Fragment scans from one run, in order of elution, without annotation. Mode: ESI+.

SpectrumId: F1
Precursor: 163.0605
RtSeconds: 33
peak_list:
  80.9505: 15
  91.0554: 24
  93.0727: 14
  95.9963: 12
  102.0908: 13
  103.0532: 100
  104.0570: 9
  107.0491: 10
  120.0809: 77
  146.0938: 9

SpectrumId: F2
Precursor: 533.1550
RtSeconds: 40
peak_list:
  191.0391: 57
  200.0441: 32
  261.0284: 14
  263.0608: 23
  272.0642: 52
  279.0432: 14
  281.0694: 28
  321.0499: 16
  353.0918: 36
  362.0963: 100

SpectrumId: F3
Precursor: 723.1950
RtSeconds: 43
peak_list:
  222.0009: 4
  252.0711: 4
  261.0430: 4
  273.0152: 4
  381.0788: 100
  382.0794: 11
  383.0788: 17
  384.1194: 5
  483.1046: 4
  567.1753: 3

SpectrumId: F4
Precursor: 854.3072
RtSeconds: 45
peak_list:
  126.0534: 15
  138.0558: 15
  168.0652: 25
  186.0756: 15
  204.0855: 94
  365.1029: 23
  366.1045: 9
  366.1379: 22
  511.1609: 100
  512.1701: 36

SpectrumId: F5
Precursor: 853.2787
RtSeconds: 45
peak_list:
  138.0567: 16
  168.0653: 19
  186.0739: 21
  204.0849: 80
  205.0903: 19
  365.1067: 19
  366.1413: 26
  511.1617: 100
  512.1667: 31
  513.1678: 20

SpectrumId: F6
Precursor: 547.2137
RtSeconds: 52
peak_list:
  132.0810: 5
  144.0818: 5
  146.0602: 13
  147.0613: 4
  159.0877: 7
  188.0706: 100
  189.0739: 12
  205.0979: 26
  286.9861: 4
  365.1032: 5

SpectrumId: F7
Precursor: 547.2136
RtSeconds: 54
peak_list:
  118.0647: 3
  144.0808: 4
  146.0588: 13
  147.0659: 3
  159.0919: 3
  188.0706: 100
  189.0748: 13
  205.0971: 18
  206.0998: 6
  365.1063: 5

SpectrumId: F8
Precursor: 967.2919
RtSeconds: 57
peak_list:
  91.0386: 7
  163.0244: 7
  305.0867: 7
  365.1049: 100
  366.1081: 15
  483.0970: 7
  603.1988: 7
  625.1801: 38
  626.1844: 26
  642.1239: 9

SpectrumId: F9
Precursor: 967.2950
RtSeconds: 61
peak_list:
  353.0851: 15
  365.1064: 100
  366.1010: 22
  367.1560: 14
  417.0438: 16
  625.1822: 63
  626.1823: 26
  754.0952: 13
  811.5706: 14
  951.9363: 16

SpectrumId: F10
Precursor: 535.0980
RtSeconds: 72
peak_list:
  161.0102: 16
  191.0376: 18
  200.0434: 22
  261.0260: 48
  279.0379: 100
  281.0678: 25
  321.0514: 19
  353.0878: 18
  362.0940: 55
  416.0592: 21

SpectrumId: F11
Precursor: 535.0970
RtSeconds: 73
peak_list:
  170.9905: 29
  261.0294: 61
  272.0676: 17
  279.0369: 100
  280.0368: 19
  281.0706: 19
  321.0469: 21
  322.0507: 16
  353.0888: 21
  415.0541: 22

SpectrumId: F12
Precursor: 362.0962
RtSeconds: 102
peak_list:
  127.0385: 58
  131.0268: 59
  140.9835: 42
  146.0504: 41
  158.9931: 72
  191.0098: 44
  191.0362: 100
  219.0156: 56
  241.1590: 41
  347.0944: 43

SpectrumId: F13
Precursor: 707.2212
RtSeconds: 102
peak_list:
  138.0545: 12
  204.0860: 20
  363.9671: 13
  365.1037: 100
  366.1084: 13
  417.3419: 14
  505.4280: 14
  565.8369: 11
  593.2140: 13
  673.3736: 13

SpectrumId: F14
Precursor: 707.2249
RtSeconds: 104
peak_list:
  96.0469: 12
  126.0515: 9
  132.0437: 10
  328.9190: 9
  336.1548: 9
  365.1055: 100
  366.1100: 19
  380.9975: 9
  460.9760: 10
  484.0195: 9

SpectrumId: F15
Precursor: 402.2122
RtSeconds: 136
peak_list:
  97.9892: 12
  123.1193: 16
  145.0487: 33
  184.0728: 27
  202.1057: 100
  203.1157: 13
  295.9144: 13
  311.8964: 13
  331.8961: 12
  390.7988: 14

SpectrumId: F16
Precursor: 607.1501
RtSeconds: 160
peak_list:
  195.1031: 4
  226.0275: 4
  232.0890: 4
  285.1664: 4
  301.0719: 100
  302.0763: 18
  303.0736: 6
  329.0648: 16
  345.0363: 5
  424.0284: 4

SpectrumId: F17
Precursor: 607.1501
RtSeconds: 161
peak_list:
  110.0954: 10
  156.0175: 10
  226.0834: 13
  279.1040: 10
  301.0714: 100
  302.0677: 17
  329.0757: 15
  518.6933: 10
  521.2682: 10
  541.2821: 10

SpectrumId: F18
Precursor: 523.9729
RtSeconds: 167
peak_list:
  204.0860: 16
  216.0862: 75
  217.0876: 19
  230.1035: 21
  240.0842: 16
  246.1012: 20
  274.0901: 17
  300.1078: 100
  315.1133: 19
  500.1715: 21

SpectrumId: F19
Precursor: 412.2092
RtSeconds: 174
peak_list:
  86.0969: 12
  104.1049: 9
  149.0180: 7
  152.1257: 7
  183.0283: 6
  184.0729: 100
  186.0747: 13
  201.0458: 7
  267.1837: 7
  298.0113: 7

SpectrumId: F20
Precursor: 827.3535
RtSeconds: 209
peak_list:
  136.0742: 100
  138.0591: 41
  172.0631: 26
  284.1239: 26
  387.1996: 28
  482.2664: 29
  499.3046: 27
  552.2800: 34
  610.3351: 37
  773.3958: 41

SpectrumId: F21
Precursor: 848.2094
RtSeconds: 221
peak_list:
  102.0530: 60
  116.0698: 100
  129.1021: 88
  157.1328: 96
  183.1504: 99
  215.1421: 45
  793.7656: 53
  794.0873: 47
  808.0052: 53
  826.1339: 44

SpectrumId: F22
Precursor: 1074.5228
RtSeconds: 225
peak_list:
  133.0607: 7
  183.1492: 23
  184.1501: 6
  187.1449: 6
  189.1212: 11
  211.1458: 24
  286.1764: 100
  287.1791: 22
  385.2437: 11
  940.4438: 7

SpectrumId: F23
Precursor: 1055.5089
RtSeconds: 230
peak_list:
  129.1029: 27
  168.0691: 23
  169.1318: 26
  204.0903: 23
  229.1540: 100
  367.1486: 23
  420.7197: 21
  515.2047: 17
  636.2270: 17
  691.8587: 18

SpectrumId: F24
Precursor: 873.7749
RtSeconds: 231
peak_list:
  129.1033: 53
  157.1324: 64
  183.1494: 78
  189.1243: 34
  198.0906: 25
  211.1422: 39
  212.1446: 30
  229.1521: 27
  284.1204: 24
  286.1781: 100

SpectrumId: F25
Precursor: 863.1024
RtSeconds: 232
peak_list:
  129.1007: 33
  136.0757: 20
  157.1320: 28
  183.1504: 20
  201.1201: 31
  217.0795: 19
  228.1728: 19
  229.1550: 100
  230.1563: 22
  244.0908: 30

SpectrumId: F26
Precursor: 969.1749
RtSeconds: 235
peak_list:
  311.0802: 44
  333.0633: 10
  349.0222: 10
  367.0362: 10
  385.0488: 32
  386.0570: 8
  513.0667: 9
  659.1016: 100
  660.1058: 35
  661.0984: 18

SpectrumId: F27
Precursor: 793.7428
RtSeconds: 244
peak_list:
  183.1476: 70
  185.0900: 28
  203.0652: 27
  213.0873: 100
  284.1241: 80
  328.1121: 51
  339.2011: 47
  514.1799: 56
  763.9286: 70
  764.4276: 61

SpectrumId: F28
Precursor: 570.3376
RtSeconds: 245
peak_list:
  104.1072: 22
  125.0021: 10
  129.1017: 10
  184.0726: 100
  229.1410: 13
  385.2513: 8
  412.2138: 10
  452.2367: 13
  478.8366: 7
  570.3391: 9

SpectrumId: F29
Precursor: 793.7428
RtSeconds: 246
peak_list:
  183.1494: 43
  211.1444: 28
  213.0865: 100
  284.1249: 60
  339.2017: 24
  443.1407: 31
  514.1778: 24
  763.9266: 45
  764.4246: 23
  764.9304: 19

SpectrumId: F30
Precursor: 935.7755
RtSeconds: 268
peak_list:
  169.1335: 100
  211.1413: 53
  230.1136: 62
  280.1636: 73
  367.1735: 60
  423.2372: 52
  509.3023: 72
  691.3514: 54
  844.4710: 81
  845.4684: 68

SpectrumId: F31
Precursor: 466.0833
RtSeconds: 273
peak_list:
  108.0436: 26
  155.0678: 83
  156.0112: 84
  156.0752: 100
  218.0195: 32
  243.0855: 41
  245.1021: 28
  246.1112: 20
  310.0753: 39
  466.0806: 84

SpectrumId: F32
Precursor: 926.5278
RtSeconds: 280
peak_list:
  129.1013: 36
  136.0731: 19
  169.1336: 25
  211.1442: 20
  213.1582: 33
  310.2163: 22
  683.8651: 19
  922.0093: 49
  923.0111: 100
  924.0139: 44

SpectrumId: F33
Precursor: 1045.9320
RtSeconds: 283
peak_list:
  120.0796: 53
  129.1009: 100
  147.1117: 31
  183.1496: 29
  201.1208: 30
  226.1231: 33
  267.0656: 28
  353.2248: 91
  538.2941: 33
  687.3733: 32

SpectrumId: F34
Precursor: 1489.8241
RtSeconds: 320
peak_list:
  157.0963: 33
  183.1484: 33
  211.1436: 40
  226.1172: 100
  268.1282: 72
  323.1707: 59
  436.2557: 70
  437.2642: 35
  466.2497: 36
  624.3752: 56

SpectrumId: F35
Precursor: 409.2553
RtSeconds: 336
peak_list:
  82.8676: 8
  105.0692: 9
  193.0676: 8
  201.1147: 10
  224.1298: 9
  227.0230: 8
  273.1467: 9
  279.1924: 10
  283.1224: 8
  409.2548: 100

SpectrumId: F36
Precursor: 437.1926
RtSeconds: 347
peak_list:
  131.9293: 8
  190.8147: 8
  212.9195: 7
  217.0761: 7
  252.9189: 7
  253.0865: 7
  259.0894: 12
  303.1195: 41
  323.8439: 7
  437.1907: 100

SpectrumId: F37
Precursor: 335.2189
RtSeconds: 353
peak_list:
  143.0746: 16
  154.1232: 13
  161.0934: 13
  165.0740: 13
  180.1352: 14
  211.0642: 17
  220.8652: 14
  243.0861: 16
  269.0977: 14
  335.2183: 100

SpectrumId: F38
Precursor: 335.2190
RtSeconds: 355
peak_list:
  81.0700: 12
  115.0545: 11
  130.1226: 12
  133.1011: 14
  149.1295: 13
  150.0170: 11
  220.1389: 12
  276.2348: 14
  294.2408: 18
  335.2182: 100

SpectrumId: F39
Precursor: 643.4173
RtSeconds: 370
peak_list:
  60.0725: 3
  91.0557: 3
  293.2067: 4
  331.1848: 7
  332.0905: 4
  333.2035: 100
  334.2070: 28
  335.2159: 26
  336.2262: 4
  351.2051: 3

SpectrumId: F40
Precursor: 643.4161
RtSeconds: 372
peak_list:
  119.9718: 12
  136.0597: 11
  149.0977: 14
  154.9557: 14
  195.0030: 12
  331.1863: 14
  333.2022: 100
  334.2012: 38
  335.2175: 41
  360.2213: 15

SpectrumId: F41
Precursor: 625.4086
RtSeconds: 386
peak_list:
  315.1919: 24
  316.1923: 8
  331.1816: 4
  333.2031: 100
  334.2059: 26
  335.2166: 5
  367.1788: 4
  540.0051: 7
  622.0287: 37
  623.0344: 10

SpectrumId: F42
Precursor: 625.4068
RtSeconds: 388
peak_list:
  257.1448: 8
  275.1537: 6
  315.1931: 20
  316.1946: 7
  333.2028: 100
  334.2086: 30
  367.1797: 9
  385.1875: 5
  622.0323: 28
  623.0315: 9

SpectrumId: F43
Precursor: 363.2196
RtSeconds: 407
peak_list:
  50.9460: 8
  86.9894: 9
  105.0003: 100
  106.0066: 14
  106.9966: 16
  163.0810: 15
  164.0759: 9
  177.0225: 10
  195.0338: 17
  343.1573: 9

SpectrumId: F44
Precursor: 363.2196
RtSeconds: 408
peak_list:
  105.0001: 100
  106.9980: 11
  129.0454: 10
  136.0831: 9
  145.0981: 10
  146.1080: 10
  159.1138: 10
  163.0751: 9
  177.0286: 13
  183.0714: 11

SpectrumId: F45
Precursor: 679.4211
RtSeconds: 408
peak_list:
  144.9923: 25
  263.1984: 11
  313.1809: 66
  314.1847: 11
  315.1901: 13
  317.2086: 29
  349.1438: 17
  367.1545: 27
  385.2009: 100
  386.2033: 21

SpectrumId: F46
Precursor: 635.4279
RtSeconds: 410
peak_list:
  295.2286: 2
  317.2083: 60
  318.2130: 17
  319.2109: 5
  339.1899: 35
  340.1931: 8
  341.2077: 100
  341.2557: 2
  342.2120: 23
  343.2112: 3

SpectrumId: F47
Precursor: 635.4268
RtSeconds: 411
peak_list:
  227.2057: 10
  242.2837: 13
  317.2077: 76
  318.2089: 26
  339.1896: 51
  340.1904: 26
  341.2063: 100
  342.2114: 20
  355.1947: 11
  359.1660: 12

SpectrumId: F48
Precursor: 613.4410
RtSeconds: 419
peak_list:
  227.1996: 6
  279.2303: 4
  280.2824: 4
  317.2073: 80
  318.2098: 19
  319.2224: 100
  320.2275: 24
  321.2308: 8
  335.1631: 4
  360.2627: 3

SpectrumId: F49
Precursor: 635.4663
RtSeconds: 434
peak_list:
  101.0391: 6
  157.0739: 6
  247.2081: 8
  285.2395: 6
  291.2272: 8
  341.2045: 7
  357.1766: 6
  426.2614: 7
  633.3257: 13
  635.4663: 100

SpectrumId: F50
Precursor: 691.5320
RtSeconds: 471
peak_list:
  184.0739: 8
  239.0169: 2
  241.1308: 2
  350.2510: 2
  362.2550: 2
  379.2628: 5
  403.2152: 4
  404.2159: 2
  435.2937: 3
  691.5315: 100

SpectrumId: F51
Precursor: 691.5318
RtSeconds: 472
peak_list:
  80.9464: 5
  184.0750: 20
  185.0832: 3
  199.1539: 4
  222.9091: 3
  239.2341: 4
  312.0241: 4
  365.2624: 5
  379.2647: 5
  691.5314: 100

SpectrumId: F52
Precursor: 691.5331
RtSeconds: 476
peak_list:
  184.0724: 1
  239.2358: 1
  313.2745: 2
  379.2659: 4
  403.2150: 1
  413.3073: 2
  414.3134: 1
  452.3044: 1
  453.3012: 4
  691.5331: 100

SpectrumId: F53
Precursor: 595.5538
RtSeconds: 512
peak_list:
  88.9819: 12
  101.0423: 13
  117.0369: 21
  121.1005: 13
  133.0862: 13
  313.2953: 15
  321.2483: 14
  577.5412: 29
  593.3444: 14
  595.5540: 100

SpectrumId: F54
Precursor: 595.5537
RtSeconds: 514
peak_list:
  89.0439: 11
  117.0783: 12
  121.0986: 18
  173.1439: 10
  254.9495: 12
  265.2532: 16
  341.6922: 11
  577.5408: 18
  578.5567: 16
  595.5545: 100

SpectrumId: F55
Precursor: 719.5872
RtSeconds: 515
peak_list:
  85.1041: 6
  97.1011: 5
  112.1237: 4
  184.0761: 18
  186.0797: 5
  257.2404: 5
  283.2767: 5
  575.5145: 4
  577.5281: 4
  719.5861: 100

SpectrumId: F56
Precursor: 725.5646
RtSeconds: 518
peak_list:
  146.9819: 29
  184.0761: 16
  282.2975: 12
  337.2907: 14
  542.4986: 75
  543.5008: 25
  544.4988: 11
  666.4957: 100
  667.5072: 17
  725.5701: 34

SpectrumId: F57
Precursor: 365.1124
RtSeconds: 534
peak_list:
  81.0675: 13
  133.0990: 11
  135.1250: 11
  136.0440: 12
  184.0795: 17
  185.0798: 17
  262.2593: 14
  264.2754: 21
  272.8859: 11
  365.1113: 100

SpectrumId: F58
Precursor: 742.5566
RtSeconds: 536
peak_list:
  95.0895: 18
  135.1204: 22
  184.0781: 16
  263.2457: 13
  265.2575: 27
  337.2800: 12
  601.5297: 100
  602.5322: 58
  603.5410: 36
  604.5478: 19

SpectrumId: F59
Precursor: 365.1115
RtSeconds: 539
peak_list:
  98.9882: 24
  151.1519: 9
  184.0767: 33
  184.8968: 10
  221.1385: 10
  251.1251: 10
  262.2614: 17
  265.2728: 14
  347.1074: 16
  365.1114: 100

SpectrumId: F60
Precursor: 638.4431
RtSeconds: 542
peak_list:
  87.0463: 100
  89.0505: 34
  101.0981: 26
  203.1312: 35
  261.1763: 26
  311.2946: 30
  329.1859: 27
  341.1981: 32
  359.2093: 37
  510.3676: 28

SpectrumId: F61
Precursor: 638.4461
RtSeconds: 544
peak_list:
  87.0454: 100
  117.0916: 80
  176.1355: 47
  203.1278: 49
  204.1318: 51
  233.1795: 98
  255.1607: 36
  417.2647: 37
  533.3477: 39
  617.9151: 43

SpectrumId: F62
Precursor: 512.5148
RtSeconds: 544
peak_list:
  88.0795: 13
  181.9100: 13
  224.0249: 13
  256.2700: 98
  257.2706: 33
  274.2752: 23
  283.2688: 89
  284.2715: 28
  311.3043: 16
  512.5119: 100

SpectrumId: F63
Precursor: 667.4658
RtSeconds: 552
peak_list:
  87.0044: 23
  87.0456: 100
  115.0776: 35
  117.0940: 28
  145.0901: 35
  203.1335: 73
  233.1922: 26
  261.1781: 30
  341.2001: 23
  646.4433: 29

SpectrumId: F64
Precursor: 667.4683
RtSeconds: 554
peak_list:
  87.0463: 100
  117.0921: 28
  203.1330: 56
  291.2190: 38
  366.1107: 24
  417.2534: 25
  475.3092: 23
  646.4419: 25
  649.4283: 24
  664.4918: 21

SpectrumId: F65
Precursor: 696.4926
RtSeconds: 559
peak_list:
  87.0477: 100
  88.0500: 35
  99.0817: 29
  157.1273: 28
  175.1391: 42
  203.1322: 69
  261.1743: 31
  515.3300: 25
  649.4227: 26
  675.4631: 30

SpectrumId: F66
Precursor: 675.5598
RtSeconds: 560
peak_list:
  87.0469: 11
  125.0045: 10
  174.9062: 13
  184.0782: 100
  185.0791: 25
  231.1606: 10
  311.2617: 12
  342.0907: 10
  365.1065: 10
  451.4174: 10

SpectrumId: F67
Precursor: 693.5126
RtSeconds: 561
peak_list:
  87.0466: 100
  99.0822: 18
  117.0937: 51
  145.0900: 21
  175.1375: 19
  200.1289: 18
  203.1334: 39
  233.1809: 35
  261.1775: 18
  649.4354: 18

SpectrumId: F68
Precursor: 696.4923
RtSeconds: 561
peak_list:
  87.0461: 100
  88.0471: 30
  117.0936: 49
  203.1322: 68
  233.1802: 38
  261.1724: 19
  337.2829: 37
  417.2527: 35
  435.3069: 19
  649.4271: 22

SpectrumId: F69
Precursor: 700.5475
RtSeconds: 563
peak_list:
  107.0903: 7
  149.1336: 7
  184.0777: 100
  280.2698: 7
  306.2840: 7
  337.2819: 35
  338.2870: 9
  365.1153: 8
  698.4669: 43
  698.9710: 17

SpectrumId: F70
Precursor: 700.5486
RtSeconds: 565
peak_list:
  109.1038: 9
  184.0781: 100
  266.2921: 7
  279.2778: 6
  337.2837: 56
  338.2879: 10
  364.2711: 10
  365.1143: 11
  698.4664: 15
  698.9678: 9

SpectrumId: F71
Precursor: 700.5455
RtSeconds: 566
peak_list:
  184.0783: 100
  279.2761: 12
  337.2833: 88
  338.2886: 22
  339.3004: 9
  364.2705: 11
  365.1157: 12
  560.5131: 8
  698.4717: 28
  698.9755: 18

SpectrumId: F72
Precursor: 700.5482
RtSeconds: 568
peak_list:
  95.0857: 15
  184.0782: 100
  279.2737: 25
  337.2832: 65
  338.2836: 28
  339.2920: 10
  364.2742: 19
  559.5181: 14
  698.4670: 21
  698.9681: 26

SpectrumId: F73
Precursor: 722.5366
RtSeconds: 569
peak_list:
  87.0464: 100
  117.0936: 25
  175.1393: 15
  184.0780: 21
  185.0791: 17
  203.1334: 34
  203.1816: 13
  233.1780: 16
  341.1956: 18
  361.2838: 25

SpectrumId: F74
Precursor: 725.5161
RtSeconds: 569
peak_list:
  87.0466: 100
  175.1391: 21
  184.0779: 44
  203.1334: 71
  204.1376: 18
  261.1754: 20
  337.2805: 28
  361.2836: 36
  399.2398: 24
  475.2982: 23

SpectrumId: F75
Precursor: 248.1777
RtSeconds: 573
peak_list:
  107.0642: 18
  124.0905: 100
  125.0929: 7
  147.0765: 7
  148.0926: 27
  150.0837: 7
  153.0771: 7
  165.1194: 13
  188.1213: 8
  189.1233: 7

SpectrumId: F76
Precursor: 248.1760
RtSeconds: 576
peak_list:
  107.0627: 11
  124.0900: 100
  125.0987: 11
  135.0316: 8
  148.0918: 44
  151.8188: 8
  152.0540: 8
  159.1183: 9
  171.0812: 9
  189.1214: 7

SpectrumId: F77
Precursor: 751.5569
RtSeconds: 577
peak_list:
  87.0465: 100
  117.0934: 35
  145.0879: 23
  175.1351: 39
  200.1220: 21
  203.1321: 84
  233.1800: 34
  261.1772: 32
  361.2776: 23
  387.2924: 21

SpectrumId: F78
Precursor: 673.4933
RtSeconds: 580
peak_list:
  87.0474: 36
  101.1021: 16
  117.0959: 17
  157.1253: 100
  184.0766: 73
  215.1703: 17
  273.2139: 33
  371.2490: 19
  652.4582: 21
  669.9667: 21

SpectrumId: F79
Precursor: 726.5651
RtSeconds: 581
peak_list:
  87.0452: 23
  184.0782: 74
  261.1787: 21
  292.3047: 22
  337.2844: 100
  338.2872: 26
  361.2831: 26
  363.3005: 29
  365.1083: 23
  390.2831: 36

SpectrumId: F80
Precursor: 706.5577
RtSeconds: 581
peak_list:
  106.0772: 3
  125.0032: 4
  125.0739: 2
  135.8437: 3
  163.9925: 3
  180.1564: 3
  184.0782: 100
  185.0818: 12
  220.0782: 2
  365.1161: 13

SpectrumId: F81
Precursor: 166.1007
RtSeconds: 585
peak_list:
  70.9313: 6
  83.0613: 5
  84.0626: 4
  107.0654: 11
  108.0635: 5
  123.0931: 5
  124.0886: 100
  125.0920: 22
  152.0675: 6
  152.1067: 5

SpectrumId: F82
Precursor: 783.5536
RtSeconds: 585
peak_list:
  87.0461: 100
  117.0929: 38
  184.0771: 92
  200.1273: 20
  203.1321: 65
  233.1785: 36
  258.1676: 17
  261.1745: 20
  319.2154: 27
  341.2033: 18

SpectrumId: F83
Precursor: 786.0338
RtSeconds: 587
peak_list:
  87.0459: 58
  88.0481: 15
  184.0766: 99
  203.1316: 27
  233.1812: 17
  261.1754: 17
  533.3449: 15
  762.5274: 19
  765.5115: 17
  786.0330: 100

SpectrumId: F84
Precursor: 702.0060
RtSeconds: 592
peak_list:
  115.0775: 24
  121.1011: 23
  157.1259: 76
  184.0761: 100
  264.2708: 68
  337.2798: 43
  338.2851: 28
  365.1129: 44
  531.4195: 28
  698.9634: 32

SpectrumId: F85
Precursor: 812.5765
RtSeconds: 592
peak_list:
  87.0458: 70
  117.0933: 52
  145.0891: 29
  157.1252: 20
  184.0751: 25
  200.1245: 26
  203.1322: 100
  233.1819: 45
  261.1743: 37
  319.2164: 20

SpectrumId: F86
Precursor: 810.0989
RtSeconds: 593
peak_list:
  87.0463: 65
  117.0930: 57
  145.0905: 21
  175.1357: 49
  200.1242: 36
  203.1322: 100
  233.1798: 34
  261.1752: 31
  291.2230: 18
  341.1942: 24

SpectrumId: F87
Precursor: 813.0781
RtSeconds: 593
peak_list:
  87.0460: 100
  117.0933: 56
  145.0895: 31
  200.1259: 42
  203.1320: 78
  229.1438: 29
  233.1810: 34
  261.1742: 38
  319.2136: 32
  417.2544: 35

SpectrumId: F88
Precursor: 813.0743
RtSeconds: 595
peak_list:
  87.0458: 100
  117.0930: 27
  175.1359: 37
  200.1247: 29
  203.1310: 58
  229.1473: 26
  233.1819: 19
  261.1737: 18
  341.1995: 19
  417.2480: 22

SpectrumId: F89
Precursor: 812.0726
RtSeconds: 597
peak_list:
  87.0454: 88
  117.0939: 100
  145.0885: 28
  175.1364: 30
  200.1260: 28
  203.1314: 65
  229.1441: 32
  261.1737: 30
  262.1762: 30
  707.4791: 30

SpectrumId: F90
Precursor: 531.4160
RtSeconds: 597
peak_list:
  77.0049: 21
  105.0013: 100
  177.0202: 19
  273.1932: 16
  345.2131: 15
  363.2356: 15
  365.1143: 90
  366.1230: 13
  366.1627: 10
  529.4131: 10

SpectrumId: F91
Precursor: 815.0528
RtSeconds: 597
peak_list:
  87.0457: 57
  175.1314: 18
  184.0754: 18
  203.1290: 17
  261.1723: 22
  320.2249: 17
  591.3845: 21
  707.4656: 27
  733.5111: 21
  815.0506: 100

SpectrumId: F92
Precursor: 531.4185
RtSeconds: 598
peak_list:
  89.0090: 10
  105.0023: 82
  129.0458: 11
  157.0773: 10
  279.0189: 9
  346.1784: 9
  346.2309: 9
  365.1133: 100
  366.1145: 13
  367.1131: 11

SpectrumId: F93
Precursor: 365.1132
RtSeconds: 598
peak_list:
  82.0659: 10
  128.9600: 10
  184.0798: 9
  197.9192: 12
  198.0311: 8
  203.0546: 14
  219.1153: 7
  305.1082: 9
  308.1542: 8
  365.1114: 100

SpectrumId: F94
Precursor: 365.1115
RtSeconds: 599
peak_list:
  45.0001: 9
  185.0413: 8
  203.0477: 7
  204.0632: 9
  228.9519: 9
  240.1184: 8
  305.0910: 8
  328.2013: 7
  362.1601: 9
  365.1110: 100

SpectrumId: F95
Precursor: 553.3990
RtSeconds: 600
peak_list:
  123.1196: 10
  131.0744: 10
  225.0402: 16
  270.2477: 100
  271.2519: 68
  313.1868: 18
  327.2154: 10
  351.3127: 14
  550.6373: 12
  551.6326: 17

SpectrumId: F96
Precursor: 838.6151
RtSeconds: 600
peak_list:
  87.0461: 100
  115.0796: 23
  117.0914: 60
  145.0873: 44
  175.1339: 47
  200.1224: 34
  203.1318: 96
  229.1444: 38
  233.1793: 29
  591.3718: 20

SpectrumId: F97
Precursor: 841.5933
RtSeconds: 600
peak_list:
  87.0458: 50
  99.0839: 19
  145.0881: 18
  175.1354: 26
  200.1237: 36
  203.1302: 100
  233.1763: 33
  261.1758: 23
  417.2551: 21
  841.5875: 22

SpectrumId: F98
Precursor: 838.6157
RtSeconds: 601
peak_list:
  87.0465: 100
  115.0777: 23
  117.0936: 38
  157.1243: 27
  175.1356: 49
  200.1232: 26
  203.1311: 79
  233.1788: 32
  261.1756: 31
  399.2496: 22

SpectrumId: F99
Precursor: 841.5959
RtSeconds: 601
peak_list:
  87.0454: 76
  115.0787: 17
  117.0933: 59
  145.0878: 25
  175.1336: 25
  200.1264: 17
  203.1311: 100
  261.1738: 39
  399.2457: 20
  417.2516: 15

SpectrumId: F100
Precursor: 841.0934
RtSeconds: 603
peak_list:
  87.0453: 100
  88.0492: 15
  117.0928: 34
  175.1358: 25
  200.1240: 32
  203.1306: 63
  233.1776: 22
  261.1750: 26
  291.2208: 18
  417.2501: 23

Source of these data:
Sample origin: Homo sapiens
Instrument: maXis
Study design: Human breast milk was extracted with different solvents (methanol and ethanol at 50% and 80%) to compare extraction efficiency. Samples were analysed by C18 reversed-phase UHPLC-MS/MS in positive mode.
Material: breast milk
Method: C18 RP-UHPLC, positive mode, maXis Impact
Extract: 50% ethanol
Data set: Breast Milk metabolomics - Solvent Screen - take 2
Keywords: human samples, breast milk
Repository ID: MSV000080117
